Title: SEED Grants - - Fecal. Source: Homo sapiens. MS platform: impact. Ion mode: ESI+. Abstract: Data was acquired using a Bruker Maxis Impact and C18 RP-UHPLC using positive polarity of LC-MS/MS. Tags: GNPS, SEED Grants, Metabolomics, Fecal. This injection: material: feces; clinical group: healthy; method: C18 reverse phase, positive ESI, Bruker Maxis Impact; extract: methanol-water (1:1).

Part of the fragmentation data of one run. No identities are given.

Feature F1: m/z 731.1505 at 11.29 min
mz: 158.9616 rel_int: 4.0
mz: 226.9473 rel_int: 9.5
mz: 265.9596 rel_int: 2.3
mz: 667.4425 rel_int: 8.9
mz: 667.7790 rel_int: 10.2
mz: 668.1100 rel_int: 4.5
mz: 682.4512 rel_int: 2.4
mz: 710.7957 rel_int: 3.3
mz: 711.1382 rel_int: 2.2
mz: 731.1498 rel_int: 100.0

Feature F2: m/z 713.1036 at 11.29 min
mz: 667.4430 rel_int: 89.3
mz: 667.7786 rel_int: 100.0
mz: 668.1129 rel_int: 67.9
mz: 668.4465 rel_int: 27.7
mz: 668.7787 rel_int: 10.9
mz: 687.1212 rel_int: 5.6
mz: 687.4597 rel_int: 5.6
mz: 710.7973 rel_int: 26.9
mz: 711.1309 rel_int: 32.3
mz: 711.4631 rel_int: 27.5

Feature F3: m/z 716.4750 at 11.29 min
mz: 158.9608 rel_int: 3.6
mz: 226.9475 rel_int: 6.8
mz: 667.4424 rel_int: 52.0
mz: 667.7776 rel_int: 100.0
mz: 668.1104 rel_int: 69.4
mz: 668.4461 rel_int: 32.9
mz: 668.7834 rel_int: 11.5
mz: 669.1096 rel_int: 3.8
mz: 716.4748 rel_int: 78.4

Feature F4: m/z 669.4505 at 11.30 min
mz: 667.4424 rel_int: 87.1
mz: 667.7769 rel_int: 100.0

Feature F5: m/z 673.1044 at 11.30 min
mz: 226.9486 rel_int: 42.4
mz: 265.9583 rel_int: 40.0
mz: 648.4296 rel_int: 30.1
mz: 669.1129 rel_int: 32.7
mz: 669.4490 rel_int: 85.2
mz: 669.7830 rel_int: 34.4
mz: 670.9323 rel_int: 65.1
mz: 671.1827 rel_int: 100.0
mz: 671.4361 rel_int: 67.1
mz: 673.1068 rel_int: 44.3

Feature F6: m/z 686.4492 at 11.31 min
mz: 667.4427 rel_int: 96.6
mz: 667.7781 rel_int: 100.0
mz: 668.1130 rel_int: 55.3
mz: 668.4479 rel_int: 20.7
mz: 668.7794 rel_int: 5.7
mz: 682.7894 rel_int: 3.5
mz: 683.1210 rel_int: 3.6
mz: 686.4423 rel_int: 6.6

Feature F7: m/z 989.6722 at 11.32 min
mz: 117.0880 rel_int: 1.4
mz: 226.9473 rel_int: 9.2
mz: 265.9556 rel_int: 2.0
mz: 337.1023 rel_int: 2.1
mz: 362.9221 rel_int: 4.0
mz: 379.9072 rel_int: 1.3
mz: 447.9014 rel_int: 1.9
mz: 515.8774 rel_int: 1.9
mz: 583.8663 rel_int: 1.2
mz: 989.6672 rel_int: 100.0

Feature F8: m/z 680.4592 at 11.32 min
mz: 226.9467 rel_int: 11.0
mz: 337.0990 rel_int: 45.8
mz: 365.1286 rel_int: 100.0
mz: 366.1324 rel_int: 15.1
mz: 660.4214 rel_int: 10.9
mz: 676.7726 rel_int: 16.7
mz: 677.1066 rel_int: 42.9
mz: 677.4440 rel_int: 42.5
mz: 677.7776 rel_int: 18.4
mz: 680.4512 rel_int: 21.5

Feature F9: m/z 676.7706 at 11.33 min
mz: 129.9870 rel_int: 24.5
mz: 158.9619 rel_int: 17.9
mz: 226.9465 rel_int: 38.9
mz: 265.9579 rel_int: 41.0
mz: 337.0977 rel_int: 32.8
mz: 365.1305 rel_int: 100.0
mz: 366.1311 rel_int: 17.0
mz: 660.4270 rel_int: 15.3
mz: 673.4387 rel_int: 14.5
mz: 676.7750 rel_int: 72.6

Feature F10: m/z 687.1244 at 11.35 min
mz: 667.4438 rel_int: 100.0
mz: 667.7791 rel_int: 98.0
mz: 668.1127 rel_int: 57.1
mz: 668.4484 rel_int: 23.7
mz: 668.7830 rel_int: 8.4
mz: 685.4235 rel_int: 15.0
mz: 687.1268 rel_int: 17.2

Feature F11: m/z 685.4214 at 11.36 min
mz: 667.4450 rel_int: 100.0
mz: 667.7793 rel_int: 97.6
mz: 668.1119 rel_int: 41.1
mz: 668.4490 rel_int: 8.8
mz: 682.1196 rel_int: 7.3
mz: 682.1910 rel_int: 4.6
mz: 682.4494 rel_int: 13.6
mz: 682.7888 rel_int: 7.6
mz: 683.1234 rel_int: 3.5
mz: 685.4219 rel_int: 21.8

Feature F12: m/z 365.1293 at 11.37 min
mz: 90.9761 rel_int: 100.0
mz: 158.9618 rel_int: 56.4
mz: 163.0311 rel_int: 6.0
mz: 226.9472 rel_int: 24.3
mz: 243.0986 rel_int: 5.0
mz: 365.1307 rel_int: 65.3

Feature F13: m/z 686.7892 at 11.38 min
mz: 667.4445 rel_int: 100.0
mz: 667.7792 rel_int: 93.8
mz: 668.1136 rel_int: 53.4
mz: 668.4479 rel_int: 24.3
mz: 668.7811 rel_int: 7.2
mz: 686.7906 rel_int: 42.6

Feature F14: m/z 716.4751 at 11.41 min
mz: 158.9608 rel_int: 2.6
mz: 226.9487 rel_int: 6.3
mz: 243.9383 rel_int: 1.9
mz: 667.4450 rel_int: 20.2
mz: 667.7792 rel_int: 39.5
mz: 668.1136 rel_int: 26.4
mz: 668.4484 rel_int: 14.9
mz: 668.7827 rel_int: 6.6
mz: 714.9620 rel_int: 3.4
mz: 716.4771 rel_int: 100.0

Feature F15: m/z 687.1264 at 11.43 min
mz: 667.4453 rel_int: 54.5
mz: 667.7801 rel_int: 51.0
mz: 668.1140 rel_int: 28.1
mz: 668.4481 rel_int: 12.2
mz: 668.7867 rel_int: 3.8
mz: 685.4301 rel_int: 3.5
mz: 687.1265 rel_int: 100.0

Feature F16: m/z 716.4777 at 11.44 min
mz: 226.9484 rel_int: 7.7
mz: 667.4474 rel_int: 17.6
mz: 667.7795 rel_int: 34.2
mz: 668.1155 rel_int: 20.7
mz: 668.4479 rel_int: 9.4
mz: 668.7802 rel_int: 4.9
mz: 687.1281 rel_int: 2.6
mz: 687.4642 rel_int: 2.7
mz: 714.9634 rel_int: 2.8
mz: 716.4774 rel_int: 100.0

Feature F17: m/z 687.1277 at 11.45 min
mz: 667.4454 rel_int: 25.4
mz: 667.7802 rel_int: 25.1
mz: 668.1136 rel_int: 13.6
mz: 668.4491 rel_int: 4.8
mz: 668.7841 rel_int: 1.8
mz: 685.4282 rel_int: 1.6
mz: 687.1270 rel_int: 100.0

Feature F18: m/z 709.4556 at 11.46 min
mz: 667.4459 rel_int: 13.4
mz: 667.7839 rel_int: 10.8
mz: 686.1189 rel_int: 12.2
mz: 686.4528 rel_int: 8.6
mz: 686.7929 rel_int: 86.0
mz: 687.1276 rel_int: 100.0
mz: 687.4629 rel_int: 68.0
mz: 687.7984 rel_int: 31.5
mz: 688.1295 rel_int: 13.1
mz: 707.4686 rel_int: 9.2

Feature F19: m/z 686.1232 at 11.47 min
mz: 389.2403 rel_int: 4.4
mz: 438.2824 rel_int: 4.9
mz: 505.3299 rel_int: 5.1
mz: 667.4467 rel_int: 94.0
mz: 667.7798 rel_int: 100.0
mz: 668.1152 rel_int: 54.6
mz: 668.4503 rel_int: 15.2
mz: 668.7841 rel_int: 4.4
mz: 682.4478 rel_int: 4.7
mz: 686.1192 rel_int: 81.6

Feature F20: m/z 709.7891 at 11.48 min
mz: 365.1313 rel_int: 7.5
mz: 667.7817 rel_int: 8.9
mz: 686.1192 rel_int: 8.5
mz: 686.4547 rel_int: 8.2
mz: 686.7932 rel_int: 95.8
mz: 687.1277 rel_int: 100.0
mz: 687.4619 rel_int: 65.4
mz: 687.7957 rel_int: 29.8
mz: 688.1311 rel_int: 15.1
mz: 707.4700 rel_int: 7.7

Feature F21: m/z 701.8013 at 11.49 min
mz: 90.9769 rel_int: 2.4
mz: 158.9623 rel_int: 11.3
mz: 226.9485 rel_int: 52.5
mz: 294.9329 rel_int: 3.7
mz: 362.9190 rel_int: 8.0
mz: 430.9040 rel_int: 2.5
mz: 676.7767 rel_int: 4.7
mz: 677.1157 rel_int: 3.2
mz: 677.4446 rel_int: 2.6
mz: 701.8024 rel_int: 100.0

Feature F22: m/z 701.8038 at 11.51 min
mz: 158.9620 rel_int: 9.8
mz: 226.9486 rel_int: 48.3
mz: 294.9349 rel_int: 2.9
mz: 362.9214 rel_int: 7.8
mz: 430.9044 rel_int: 2.6
mz: 676.7789 rel_int: 2.4
mz: 677.1154 rel_int: 3.2
mz: 686.7947 rel_int: 3.1
mz: 699.9440 rel_int: 2.6
mz: 701.8038 rel_int: 100.0

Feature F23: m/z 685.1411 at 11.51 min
mz: 409.2625 rel_int: 29.9
mz: 438.2812 rel_int: 29.2
mz: 447.2852 rel_int: 27.4
mz: 667.4449 rel_int: 100.0
mz: 667.7813 rel_int: 76.1
mz: 668.1163 rel_int: 22.6
mz: 679.4483 rel_int: 24.9
mz: 681.9404 rel_int: 23.2
mz: 682.1956 rel_int: 44.4
mz: 682.4430 rel_int: 23.7

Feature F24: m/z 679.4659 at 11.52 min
mz: 337.1006 rel_int: 44.6
mz: 365.1299 rel_int: 100.0
mz: 366.1329 rel_int: 24.3
mz: 409.2588 rel_int: 28.1
mz: 438.2832 rel_int: 25.4
mz: 447.2818 rel_int: 24.5
mz: 676.7781 rel_int: 72.1
mz: 677.1126 rel_int: 90.1
mz: 677.4485 rel_int: 74.5
mz: 677.7817 rel_int: 27.6

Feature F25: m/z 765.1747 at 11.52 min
mz: 90.9760 rel_int: 2.0
mz: 158.9613 rel_int: 3.0
mz: 226.9487 rel_int: 19.3
mz: 362.9229 rel_int: 2.8
mz: 686.8047 rel_int: 4.6
mz: 687.1238 rel_int: 3.7
mz: 687.4625 rel_int: 4.0
mz: 716.4790 rel_int: 1.9
mz: 729.7258 rel_int: 2.6
mz: 765.1756 rel_int: 100.0

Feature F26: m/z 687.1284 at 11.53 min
mz: 667.4484 rel_int: 1.2
mz: 667.7811 rel_int: 1.3
mz: 668.1193 rel_int: 0.5
mz: 685.4427 rel_int: 0.5
mz: 687.1285 rel_int: 100.0

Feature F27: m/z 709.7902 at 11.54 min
mz: 365.1311 rel_int: 3.3
mz: 686.7942 rel_int: 100.0
mz: 687.1284 rel_int: 95.9
mz: 687.4633 rel_int: 67.0
mz: 687.7974 rel_int: 33.0
mz: 688.1318 rel_int: 12.4
mz: 688.4673 rel_int: 4.3
mz: 707.4672 rel_int: 3.6
mz: 707.7103 rel_int: 4.9
mz: 707.9590 rel_int: 3.8

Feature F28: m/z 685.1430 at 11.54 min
mz: 380.2431 rel_int: 45.2
mz: 409.2595 rel_int: 46.5
mz: 438.2805 rel_int: 50.3
mz: 447.2869 rel_int: 48.0
mz: 467.3023 rel_int: 52.0
mz: 667.4476 rel_int: 100.0
mz: 667.7832 rel_int: 91.9
mz: 679.4500 rel_int: 46.4
mz: 682.1892 rel_int: 43.8
mz: 682.4485 rel_int: 43.9

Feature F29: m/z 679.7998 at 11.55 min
mz: 337.0995 rel_int: 55.1
mz: 365.1310 rel_int: 100.0
mz: 380.2408 rel_int: 31.7
mz: 389.2442 rel_int: 29.0
mz: 409.2628 rel_int: 38.0
mz: 438.2803 rel_int: 48.2
mz: 467.3046 rel_int: 40.7
mz: 676.7776 rel_int: 57.6
mz: 677.1155 rel_int: 63.9
mz: 677.4458 rel_int: 36.3

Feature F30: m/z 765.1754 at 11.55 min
mz: 158.9621 rel_int: 3.5
mz: 226.9487 rel_int: 14.6
mz: 294.9356 rel_int: 2.3
mz: 362.9181 rel_int: 2.4
mz: 686.7972 rel_int: 4.4
mz: 687.1287 rel_int: 6.8
mz: 687.4611 rel_int: 5.0
mz: 687.7980 rel_int: 3.4
mz: 729.7187 rel_int: 1.9
mz: 765.1770 rel_int: 100.0

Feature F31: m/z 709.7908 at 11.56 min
mz: 686.7944 rel_int: 96.9
mz: 687.1292 rel_int: 100.0
mz: 687.4635 rel_int: 62.7
mz: 687.7979 rel_int: 33.2
mz: 688.1325 rel_int: 12.0
mz: 688.4664 rel_int: 4.3
mz: 707.9620 rel_int: 3.2

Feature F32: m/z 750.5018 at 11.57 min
mz: 226.9476 rel_int: 4.1
mz: 686.7926 rel_int: 7.7
mz: 687.1274 rel_int: 12.3
mz: 687.4640 rel_int: 5.8
mz: 701.7999 rel_int: 3.3
mz: 702.1400 rel_int: 3.0
mz: 730.1426 rel_int: 3.7
mz: 730.4870 rel_int: 3.1
mz: 730.8160 rel_int: 2.7
mz: 750.5018 rel_int: 100.0

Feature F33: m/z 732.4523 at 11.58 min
mz: 158.9617 rel_int: 6.4
mz: 226.9477 rel_int: 11.5
mz: 686.7938 rel_int: 97.0
mz: 687.1304 rel_int: 100.0
mz: 687.4642 rel_int: 72.1
mz: 687.7983 rel_int: 30.3
mz: 688.1272 rel_int: 14.4
mz: 730.1464 rel_int: 21.4
mz: 730.4819 rel_int: 31.6
mz: 730.8177 rel_int: 20.7

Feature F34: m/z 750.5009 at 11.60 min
mz: 226.9474 rel_int: 4.2
mz: 686.7911 rel_int: 8.8
mz: 687.1266 rel_int: 10.5
mz: 687.4703 rel_int: 5.1
mz: 687.7940 rel_int: 3.5
mz: 701.8063 rel_int: 2.5
mz: 730.1498 rel_int: 2.3
mz: 730.4826 rel_int: 2.7
mz: 747.7281 rel_int: 2.5
mz: 750.5005 rel_int: 100.0

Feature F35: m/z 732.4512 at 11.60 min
mz: 226.9494 rel_int: 13.0
mz: 686.7935 rel_int: 100.0
mz: 687.1285 rel_int: 94.9
mz: 687.4634 rel_int: 56.6
mz: 687.7982 rel_int: 26.9
mz: 688.1310 rel_int: 10.2
mz: 729.7161 rel_int: 4.9
mz: 730.1466 rel_int: 24.2
mz: 730.4805 rel_int: 31.6
mz: 730.8230 rel_int: 17.8

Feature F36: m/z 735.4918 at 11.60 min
mz: 158.9629 rel_int: 3.1
mz: 226.9492 rel_int: 13.8
mz: 686.7952 rel_int: 74.2
mz: 687.1286 rel_int: 100.0
mz: 687.4637 rel_int: 60.0
mz: 687.7973 rel_int: 32.3
mz: 688.1317 rel_int: 10.8
mz: 688.4664 rel_int: 3.7
mz: 735.4930 rel_int: 39.6

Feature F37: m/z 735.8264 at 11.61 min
mz: 158.9622 rel_int: 3.6
mz: 226.9495 rel_int: 14.4
mz: 686.7939 rel_int: 59.6
mz: 687.1288 rel_int: 100.0
mz: 687.4628 rel_int: 70.3
mz: 687.7967 rel_int: 28.3
mz: 688.1324 rel_int: 13.0
mz: 688.4700 rel_int: 4.3
mz: 735.8253 rel_int: 54.0

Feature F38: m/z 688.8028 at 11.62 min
mz: 686.7942 rel_int: 83.4
mz: 687.1289 rel_int: 100.0

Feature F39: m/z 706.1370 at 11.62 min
mz: 226.9485 rel_int: 12.0
mz: 686.7956 rel_int: 100.0
mz: 687.1294 rel_int: 99.2
mz: 687.4633 rel_int: 60.5
mz: 687.7975 rel_int: 26.2
mz: 688.1312 rel_int: 8.5
mz: 706.1400 rel_int: 6.0

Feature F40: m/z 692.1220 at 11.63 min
mz: 226.9473 rel_int: 11.7
mz: 667.4473 rel_int: 6.9
mz: 667.7829 rel_int: 10.4
mz: 687.4641 rel_int: 10.0
mz: 687.7991 rel_int: 14.9
mz: 688.1309 rel_int: 33.0
mz: 688.4661 rel_int: 100.0
mz: 688.8011 rel_int: 46.7
mz: 689.1375 rel_int: 13.5
mz: 692.1243 rel_int: 15.7

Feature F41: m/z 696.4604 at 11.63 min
mz: 158.9632 rel_int: 22.6
mz: 216.9181 rel_int: 11.2
mz: 226.9495 rel_int: 29.0
mz: 438.2805 rel_int: 11.7
mz: 447.2902 rel_int: 12.2
mz: 467.3030 rel_int: 12.6
mz: 679.4536 rel_int: 17.8
mz: 680.4574 rel_int: 11.9
mz: 693.4559 rel_int: 12.5
mz: 696.4567 rel_int: 100.0

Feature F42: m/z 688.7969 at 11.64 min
mz: 686.7943 rel_int: 84.4
mz: 687.1291 rel_int: 100.0

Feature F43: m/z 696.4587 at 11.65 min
mz: 158.9616 rel_int: 9.9
mz: 216.9165 rel_int: 7.6
mz: 226.9484 rel_int: 29.0
mz: 438.2800 rel_int: 9.9
mz: 447.2843 rel_int: 7.6
mz: 621.4117 rel_int: 8.7
mz: 680.4618 rel_int: 9.1
mz: 680.6946 rel_int: 7.7
mz: 692.7808 rel_int: 11.0
mz: 696.4597 rel_int: 100.0

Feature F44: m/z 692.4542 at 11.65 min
mz: 226.9492 rel_int: 32.9
mz: 667.4496 rel_int: 19.8
mz: 667.7814 rel_int: 15.9
mz: 674.4406 rel_int: 17.7
mz: 674.9434 rel_int: 15.8
mz: 688.1392 rel_int: 17.9
mz: 688.4644 rel_int: 38.3
mz: 688.8008 rel_int: 100.0
mz: 689.1371 rel_int: 28.9
mz: 692.4531 rel_int: 41.7

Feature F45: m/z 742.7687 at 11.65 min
mz: 158.9615 rel_int: 8.9
mz: 226.9483 rel_int: 27.8
mz: 265.9596 rel_int: 38.1
mz: 686.7947 rel_int: 88.0
mz: 687.1299 rel_int: 100.0
mz: 687.4660 rel_int: 70.6
mz: 687.7994 rel_int: 32.8
mz: 688.1335 rel_int: 15.2
mz: 721.1575 rel_int: 8.6
mz: 740.4765 rel_int: 9.3

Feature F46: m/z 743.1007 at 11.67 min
mz: 158.9624 rel_int: 11.2
mz: 226.9483 rel_int: 39.6
mz: 265.9592 rel_int: 35.3
mz: 686.7941 rel_int: 100.0
mz: 687.1313 rel_int: 99.7
mz: 687.4653 rel_int: 74.7
mz: 687.7992 rel_int: 37.7
mz: 688.1353 rel_int: 17.1
mz: 720.8154 rel_int: 14.0
mz: 721.1528 rel_int: 13.7

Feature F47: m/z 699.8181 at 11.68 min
mz: 158.9631 rel_int: 23.6
mz: 226.9492 rel_int: 100.0
mz: 696.1281 rel_int: 28.2
mz: 696.4583 rel_int: 78.5
mz: 696.7056 rel_int: 24.3
mz: 696.7958 rel_int: 56.8
mz: 696.9565 rel_int: 21.2
mz: 697.1315 rel_int: 25.7
mz: 697.2067 rel_int: 10.9
mz: 697.4647 rel_int: 16.3

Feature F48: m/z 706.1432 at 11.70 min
mz: 158.9625 rel_int: 3.4
mz: 226.9489 rel_int: 13.5
mz: 686.7962 rel_int: 93.5
mz: 687.1304 rel_int: 100.0
mz: 687.4645 rel_int: 58.9
mz: 687.7991 rel_int: 24.1
mz: 688.1356 rel_int: 8.4
mz: 706.1426 rel_int: 28.4

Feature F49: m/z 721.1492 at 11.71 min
mz: 226.9487 rel_int: 34.3
mz: 686.7997 rel_int: 24.0
mz: 687.1331 rel_int: 23.1
mz: 687.4659 rel_int: 19.0
mz: 687.7976 rel_int: 14.0
mz: 696.1236 rel_int: 16.6
mz: 696.4636 rel_int: 22.2
mz: 696.7958 rel_int: 16.8
mz: 718.7184 rel_int: 13.8
mz: 721.1531 rel_int: 100.0

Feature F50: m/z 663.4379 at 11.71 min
mz: 90.9764 rel_int: 8.4
mz: 158.9639 rel_int: 27.7
mz: 226.9487 rel_int: 47.9
mz: 265.9587 rel_int: 14.9
mz: 659.9304 rel_int: 13.7
mz: 660.1774 rel_int: 16.4
mz: 660.4292 rel_int: 25.4
mz: 661.4482 rel_int: 9.6
mz: 661.8835 rel_int: 15.4
mz: 663.4469 rel_int: 100.0

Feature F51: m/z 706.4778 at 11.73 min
mz: 158.9637 rel_int: 3.8
mz: 226.9491 rel_int: 11.1
mz: 365.1335 rel_int: 3.2
mz: 686.7969 rel_int: 93.6
mz: 687.1307 rel_int: 100.0
mz: 687.4659 rel_int: 53.4
mz: 687.7999 rel_int: 22.8
mz: 688.1338 rel_int: 8.2
mz: 706.4787 rel_int: 59.4

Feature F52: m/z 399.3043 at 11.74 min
mz: 90.9752 rel_int: 3.7
mz: 129.9869 rel_int: 26.6
mz: 265.9633 rel_int: 3.1
mz: 397.2882 rel_int: 4.0
mz: 399.3049 rel_int: 100.0

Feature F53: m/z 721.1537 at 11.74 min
mz: 226.9489 rel_int: 25.0
mz: 243.9393 rel_int: 9.5
mz: 686.7935 rel_int: 12.5
mz: 687.1265 rel_int: 10.0
mz: 687.4669 rel_int: 7.3
mz: 696.1230 rel_int: 9.9
mz: 696.4614 rel_int: 15.5
mz: 696.7972 rel_int: 7.5
mz: 718.9716 rel_int: 7.9
mz: 721.1520 rel_int: 100.0

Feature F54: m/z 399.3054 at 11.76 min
mz: 90.9769 rel_int: 6.6
mz: 98.0918 rel_int: 2.9
mz: 129.9861 rel_int: 23.8
mz: 265.9660 rel_int: 2.8
mz: 397.2903 rel_int: 3.0
mz: 399.3041 rel_int: 100.0

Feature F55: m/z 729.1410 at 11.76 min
mz: 686.7972 rel_int: 45.4
mz: 687.1320 rel_int: 52.4
mz: 687.4671 rel_int: 30.7
mz: 705.4728 rel_int: 15.8
mz: 705.8076 rel_int: 20.3
mz: 706.1450 rel_int: 100.0
mz: 706.4799 rel_int: 87.0
mz: 706.8146 rel_int: 61.7
mz: 707.1476 rel_int: 34.8
mz: 707.4832 rel_int: 15.0

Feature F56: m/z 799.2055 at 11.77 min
mz: 158.9610 rel_int: 4.1
mz: 226.9492 rel_int: 17.4
mz: 265.9572 rel_int: 3.2
mz: 686.7964 rel_int: 3.9
mz: 687.1329 rel_int: 4.8
mz: 795.5279 rel_int: 6.5
mz: 795.7750 rel_int: 3.1
mz: 796.0192 rel_int: 3.4
mz: 796.5461 rel_int: 4.3
mz: 799.2035 rel_int: 100.0

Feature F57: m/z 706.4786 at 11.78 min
mz: 158.9625 rel_int: 2.3
mz: 226.9495 rel_int: 7.7
mz: 365.1320 rel_int: 1.8
mz: 686.7986 rel_int: 39.6
mz: 687.1333 rel_int: 38.7
mz: 687.4670 rel_int: 22.5
mz: 687.8016 rel_int: 9.9
mz: 688.1336 rel_int: 3.1
mz: 706.4794 rel_int: 100.0

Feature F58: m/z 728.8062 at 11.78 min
mz: 686.7958 rel_int: 26.0
mz: 687.1315 rel_int: 25.4
mz: 687.4656 rel_int: 16.6
mz: 705.4722 rel_int: 13.2
mz: 705.8061 rel_int: 12.0
mz: 706.1453 rel_int: 77.0
mz: 706.4789 rel_int: 100.0
mz: 706.8136 rel_int: 66.6
mz: 707.1478 rel_int: 30.5
mz: 707.4829 rel_int: 14.4

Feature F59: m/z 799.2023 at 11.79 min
mz: 158.9625 rel_int: 5.0
mz: 226.9500 rel_int: 21.1
mz: 362.9213 rel_int: 3.3
mz: 686.7965 rel_int: 4.9
mz: 706.4805 rel_int: 3.3
mz: 750.5026 rel_int: 4.6
mz: 795.5287 rel_int: 8.1
mz: 795.7755 rel_int: 4.2
mz: 796.5411 rel_int: 6.7
mz: 799.2030 rel_int: 100.0

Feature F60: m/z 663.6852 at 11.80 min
mz: 90.9734 rel_int: 5.5
mz: 158.9628 rel_int: 38.2
mz: 216.9171 rel_int: 7.9
mz: 226.9490 rel_int: 50.8
mz: 256.9575 rel_int: 6.6
mz: 265.9602 rel_int: 6.8
mz: 362.9220 rel_int: 7.3
mz: 661.3930 rel_int: 14.5
mz: 661.4440 rel_int: 10.0
mz: 663.6865 rel_int: 100.0

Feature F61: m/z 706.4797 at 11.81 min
mz: 158.9632 rel_int: 1.5
mz: 226.9501 rel_int: 4.5
mz: 365.1325 rel_int: 0.9
mz: 409.2667 rel_int: 0.6
mz: 686.7993 rel_int: 15.8
mz: 687.1332 rel_int: 16.6
mz: 687.4672 rel_int: 8.6
mz: 687.8002 rel_int: 3.4
mz: 688.1373 rel_int: 1.3
mz: 706.4801 rel_int: 100.0

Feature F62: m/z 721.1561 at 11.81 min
mz: 158.9621 rel_int: 3.2
mz: 226.9500 rel_int: 14.3
mz: 687.1315 rel_int: 3.6
mz: 696.1301 rel_int: 3.5
mz: 696.4659 rel_int: 4.1
mz: 707.4548 rel_int: 3.0
mz: 718.4748 rel_int: 3.1
mz: 718.7175 rel_int: 3.7
mz: 718.9756 rel_int: 4.0
mz: 721.1545 rel_int: 100.0

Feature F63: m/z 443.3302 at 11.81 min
mz: 90.9781 rel_int: 8.1
mz: 129.9861 rel_int: 5.4
mz: 315.0926 rel_int: 4.0
mz: 337.1047 rel_int: 5.5
mz: 389.1666 rel_int: 4.8
mz: 441.3112 rel_int: 4.8
mz: 443.3308 rel_int: 100.0

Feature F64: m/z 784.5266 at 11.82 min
mz: 158.9643 rel_int: 3.5
mz: 226.9503 rel_int: 14.2
mz: 243.9400 rel_int: 4.3
mz: 265.9609 rel_int: 3.5
mz: 706.1458 rel_int: 4.5
mz: 706.4816 rel_int: 2.7
mz: 735.8356 rel_int: 7.7
mz: 736.1653 rel_int: 3.8
mz: 766.2462 rel_int: 3.2
mz: 784.5307 rel_int: 100.0

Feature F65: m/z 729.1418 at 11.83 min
mz: 686.8011 rel_int: 5.9
mz: 687.1336 rel_int: 6.6
mz: 705.4751 rel_int: 4.9
mz: 705.8110 rel_int: 4.9
mz: 706.1456 rel_int: 97.8
mz: 706.4802 rel_int: 100.0
mz: 706.8143 rel_int: 64.4
mz: 707.1484 rel_int: 32.7
mz: 707.4846 rel_int: 13.8
mz: 707.8137 rel_int: 3.5

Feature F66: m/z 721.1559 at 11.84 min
mz: 158.9642 rel_int: 3.2
mz: 226.9489 rel_int: 15.4
mz: 243.9386 rel_int: 3.6
mz: 685.6964 rel_int: 1.7
mz: 696.1276 rel_int: 1.9
mz: 696.4682 rel_int: 2.5
mz: 706.4850 rel_int: 1.8
mz: 718.4728 rel_int: 2.5
mz: 718.9654 rel_int: 2.5
mz: 721.1547 rel_int: 100.0

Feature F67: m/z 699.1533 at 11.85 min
mz: 158.9634 rel_int: 33.2
mz: 226.9504 rel_int: 100.0
mz: 362.9234 rel_int: 14.9
mz: 438.2871 rel_int: 21.5
mz: 695.7241 rel_int: 17.1
mz: 696.1295 rel_int: 34.4
mz: 696.4603 rel_int: 53.1
mz: 696.7081 rel_int: 15.0
mz: 696.7986 rel_int: 19.9
mz: 696.9583 rel_int: 22.9

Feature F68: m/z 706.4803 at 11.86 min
mz: 158.9634 rel_int: 0.6
mz: 226.9505 rel_int: 2.0
mz: 365.1331 rel_int: 0.6
mz: 686.7979 rel_int: 3.1
mz: 687.1342 rel_int: 2.9
mz: 687.4680 rel_int: 1.5
mz: 687.8001 rel_int: 0.6
mz: 706.4802 rel_int: 100.0

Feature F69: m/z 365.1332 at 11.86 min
mz: 90.9765 rel_int: 100.0
mz: 129.9855 rel_int: 3.8
mz: 158.9629 rel_int: 67.0
mz: 161.0194 rel_int: 3.1
mz: 163.0339 rel_int: 3.3
mz: 226.9514 rel_int: 23.1
mz: 243.0996 rel_int: 5.8
mz: 365.1329 rel_int: 85.3

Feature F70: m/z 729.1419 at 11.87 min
mz: 706.1459 rel_int: 87.8
mz: 706.4808 rel_int: 100.0
mz: 706.8146 rel_int: 56.8
mz: 707.1494 rel_int: 31.5
mz: 707.4852 rel_int: 11.3
mz: 707.8189 rel_int: 3.3

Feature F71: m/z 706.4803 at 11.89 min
mz: 226.9500 rel_int: 1.6
mz: 686.7986 rel_int: 1.3
mz: 687.1329 rel_int: 1.5
mz: 687.4667 rel_int: 0.9
mz: 706.4805 rel_int: 100.0

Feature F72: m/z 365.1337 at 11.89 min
mz: 90.9768 rel_int: 92.7
mz: 158.9638 rel_int: 86.0
mz: 161.0152 rel_int: 3.2
mz: 226.9486 rel_int: 32.4
mz: 243.0967 rel_int: 3.5
mz: 365.1334 rel_int: 100.0

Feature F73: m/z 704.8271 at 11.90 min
mz: 158.9632 rel_int: 25.8
mz: 226.9500 rel_int: 100.0
mz: 362.9245 rel_int: 13.9
mz: 409.2650 rel_int: 9.1
mz: 438.2841 rel_int: 12.8
mz: 447.2865 rel_int: 9.3
mz: 496.3259 rel_int: 9.4
mz: 679.4485 rel_int: 8.4
mz: 686.7953 rel_int: 16.4
mz: 687.1301 rel_int: 13.2

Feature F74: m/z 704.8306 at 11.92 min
mz: 158.9637 rel_int: 27.1
mz: 226.9500 rel_int: 100.0
mz: 362.9247 rel_int: 14.5
mz: 365.1345 rel_int: 12.4
mz: 380.2454 rel_int: 10.2
mz: 438.2838 rel_int: 14.3
mz: 467.3059 rel_int: 10.8
mz: 621.4152 rel_int: 9.4
mz: 686.8029 rel_int: 20.6
mz: 687.1378 rel_int: 13.8

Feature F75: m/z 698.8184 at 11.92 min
mz: 158.9632 rel_int: 25.2
mz: 226.9505 rel_int: 100.0
mz: 380.2462 rel_int: 22.7
mz: 438.2848 rel_int: 28.8
mz: 467.3071 rel_int: 27.3
mz: 496.3285 rel_int: 22.6
mz: 695.2261 rel_int: 30.0
mz: 695.4747 rel_int: 30.2
mz: 695.7271 rel_int: 22.6
mz: 696.4597 rel_int: 23.1

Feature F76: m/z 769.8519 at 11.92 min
mz: 158.9635 rel_int: 8.7
mz: 226.9500 rel_int: 68.8
mz: 294.9383 rel_int: 5.3
mz: 362.9225 rel_int: 15.1
mz: 430.9094 rel_int: 10.1
mz: 706.1445 rel_int: 11.5
mz: 706.4808 rel_int: 13.2
mz: 706.8181 rel_int: 5.9
mz: 721.1617 rel_int: 4.5
mz: 769.8557 rel_int: 100.0

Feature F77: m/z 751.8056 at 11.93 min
mz: 226.9517 rel_int: 6.4
mz: 706.1469 rel_int: 91.0
mz: 706.4814 rel_int: 100.0
mz: 706.8168 rel_int: 70.2
mz: 707.1539 rel_int: 40.6
mz: 707.4887 rel_int: 15.1
mz: 733.4890 rel_int: 6.3
mz: 749.5006 rel_int: 21.2
mz: 749.8354 rel_int: 27.6
mz: 750.1744 rel_int: 22.3

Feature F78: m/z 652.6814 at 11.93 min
mz: 158.9649 rel_int: 10.2
mz: 226.9509 rel_int: 17.3
mz: 243.9392 rel_int: 5.1
mz: 337.1031 rel_int: 100.0
mz: 338.1056 rel_int: 18.7
mz: 339.1098 rel_int: 3.4
mz: 652.6805 rel_int: 21.4

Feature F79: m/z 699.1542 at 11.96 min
mz: 158.9646 rel_int: 24.9
mz: 226.9503 rel_int: 100.0
mz: 380.2443 rel_int: 21.9
mz: 409.2654 rel_int: 30.6
mz: 438.2882 rel_int: 42.5
mz: 438.7877 rel_int: 18.8
mz: 447.2911 rel_int: 21.3
mz: 467.3058 rel_int: 36.0
mz: 496.3281 rel_int: 35.2
mz: 525.3478 rel_int: 20.5

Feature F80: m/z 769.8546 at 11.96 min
mz: 158.9634 rel_int: 10.6
mz: 226.9511 rel_int: 53.9
mz: 294.9385 rel_int: 4.4
mz: 362.9249 rel_int: 13.0
mz: 430.9123 rel_int: 10.3
mz: 706.1481 rel_int: 10.0
mz: 706.4794 rel_int: 12.1
mz: 706.8125 rel_int: 9.4
mz: 749.8363 rel_int: 5.0
mz: 769.8560 rel_int: 100.0

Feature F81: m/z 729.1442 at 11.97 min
mz: 706.1480 rel_int: 97.9
mz: 706.4833 rel_int: 100.0
mz: 706.8167 rel_int: 67.2
mz: 707.1511 rel_int: 31.2
mz: 707.4854 rel_int: 12.7
mz: 707.8207 rel_int: 4.4
mz: 725.4938 rel_int: 3.8
mz: 725.8275 rel_int: 4.8

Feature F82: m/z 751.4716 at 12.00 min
mz: 706.1487 rel_int: 92.1
mz: 706.4844 rel_int: 100.0
mz: 706.8174 rel_int: 76.8
mz: 707.1545 rel_int: 42.2
mz: 707.4852 rel_int: 11.8
mz: 725.1565 rel_int: 5.7
mz: 725.4965 rel_int: 10.3
mz: 725.8307 rel_int: 7.1
mz: 749.5045 rel_int: 23.2
mz: 749.8376 rel_int: 28.6

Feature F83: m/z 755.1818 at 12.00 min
mz: 226.9513 rel_int: 6.2
mz: 706.1486 rel_int: 61.1
mz: 706.3900 rel_int: 3.3
mz: 706.4833 rel_int: 100.0
mz: 706.8180 rel_int: 76.9
mz: 707.1540 rel_int: 29.5
mz: 707.4862 rel_int: 13.0
mz: 707.8241 rel_int: 4.8
mz: 755.1840 rel_int: 71.8

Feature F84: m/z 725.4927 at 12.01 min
mz: 706.1484 rel_int: 95.3
mz: 706.4833 rel_int: 100.0
mz: 706.8179 rel_int: 60.8
mz: 707.1525 rel_int: 26.3
mz: 707.4857 rel_int: 9.0
mz: 721.8265 rel_int: 3.3
mz: 725.4953 rel_int: 8.8

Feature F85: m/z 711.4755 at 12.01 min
mz: 158.9639 rel_int: 5.2
mz: 686.7988 rel_int: 5.5
mz: 687.1399 rel_int: 6.4
mz: 706.8156 rel_int: 9.7
mz: 707.1529 rel_int: 12.4
mz: 707.4868 rel_int: 40.1
mz: 707.8207 rel_int: 100.0
mz: 708.1542 rel_int: 48.7
mz: 708.4904 rel_int: 20.2
mz: 711.4731 rel_int: 20.8

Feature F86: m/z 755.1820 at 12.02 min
mz: 226.9504 rel_int: 6.7
mz: 706.1501 rel_int: 53.7
mz: 706.4844 rel_int: 100.0
mz: 706.8173 rel_int: 68.7
mz: 707.1517 rel_int: 30.5
mz: 707.4850 rel_int: 13.6
mz: 707.8191 rel_int: 3.6
mz: 755.1814 rel_int: 74.5

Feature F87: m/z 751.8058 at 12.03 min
mz: 706.1497 rel_int: 96.9
mz: 706.4835 rel_int: 100.0
mz: 706.8179 rel_int: 73.7
mz: 707.1530 rel_int: 34.8
mz: 707.4861 rel_int: 15.4
mz: 725.8316 rel_int: 11.7
mz: 726.1645 rel_int: 11.1
mz: 749.5022 rel_int: 19.5
mz: 749.8386 rel_int: 32.9
mz: 750.1722 rel_int: 19.3

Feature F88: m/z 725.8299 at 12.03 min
mz: 706.1495 rel_int: 92.3
mz: 706.4835 rel_int: 100.0
mz: 706.8174 rel_int: 57.5
mz: 707.1516 rel_int: 23.2
mz: 707.4850 rel_int: 8.5
mz: 725.8308 rel_int: 10.4

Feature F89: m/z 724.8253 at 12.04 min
mz: 706.1498 rel_int: 91.1
mz: 706.4835 rel_int: 100.0
mz: 706.8182 rel_int: 62.4
mz: 707.1528 rel_int: 22.0
mz: 707.4860 rel_int: 6.4
mz: 721.1605 rel_int: 8.1
mz: 721.4937 rel_int: 8.0
mz: 721.8277 rel_int: 4.4
mz: 722.4783 rel_int: 3.1
mz: 724.8262 rel_int: 9.9

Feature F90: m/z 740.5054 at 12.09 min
mz: 158.9642 rel_int: 14.0
mz: 226.9522 rel_int: 27.7
mz: 265.9608 rel_int: 12.8
mz: 706.1517 rel_int: 11.5
mz: 706.4839 rel_int: 11.9
mz: 715.4816 rel_int: 17.2
mz: 715.8162 rel_int: 15.9
mz: 716.1520 rel_int: 12.7
mz: 722.4790 rel_int: 9.6
mz: 740.5067 rel_int: 100.0

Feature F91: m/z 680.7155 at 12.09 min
mz: 337.1053 rel_int: 42.3
mz: 365.1357 rel_int: 100.0
mz: 366.1372 rel_int: 18.6
mz: 677.9532 rel_int: 33.3
mz: 678.2032 rel_int: 60.9
mz: 678.4560 rel_int: 57.6
mz: 678.6407 rel_int: 15.7
mz: 678.7073 rel_int: 33.1
mz: 678.8442 rel_int: 18.7
mz: 680.7172 rel_int: 26.2

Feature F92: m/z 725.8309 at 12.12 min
mz: 706.1500 rel_int: 86.8
mz: 706.4850 rel_int: 100.0
mz: 706.8192 rel_int: 62.2
mz: 707.1541 rel_int: 25.8
mz: 707.4877 rel_int: 9.1
mz: 725.8332 rel_int: 38.9

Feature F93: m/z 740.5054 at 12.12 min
mz: 158.9655 rel_int: 7.9
mz: 226.9497 rel_int: 17.8
mz: 265.9608 rel_int: 12.6
mz: 715.4799 rel_int: 8.3
mz: 715.8152 rel_int: 11.4
mz: 722.4793 rel_int: 7.0
mz: 737.2416 rel_int: 6.5
mz: 737.4931 rel_int: 6.6
mz: 738.4976 rel_int: 10.4
mz: 740.5046 rel_int: 100.0

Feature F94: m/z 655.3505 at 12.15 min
mz: 90.9774 rel_int: 11.0
mz: 107.9689 rel_int: 5.9
mz: 158.9643 rel_int: 23.9
mz: 226.9518 rel_int: 50.9
mz: 243.9408 rel_int: 15.1
mz: 337.1038 rel_int: 18.5
mz: 338.1060 rel_int: 20.7
mz: 619.6666 rel_int: 4.4
mz: 652.6938 rel_int: 7.6
mz: 655.3514 rel_int: 100.0
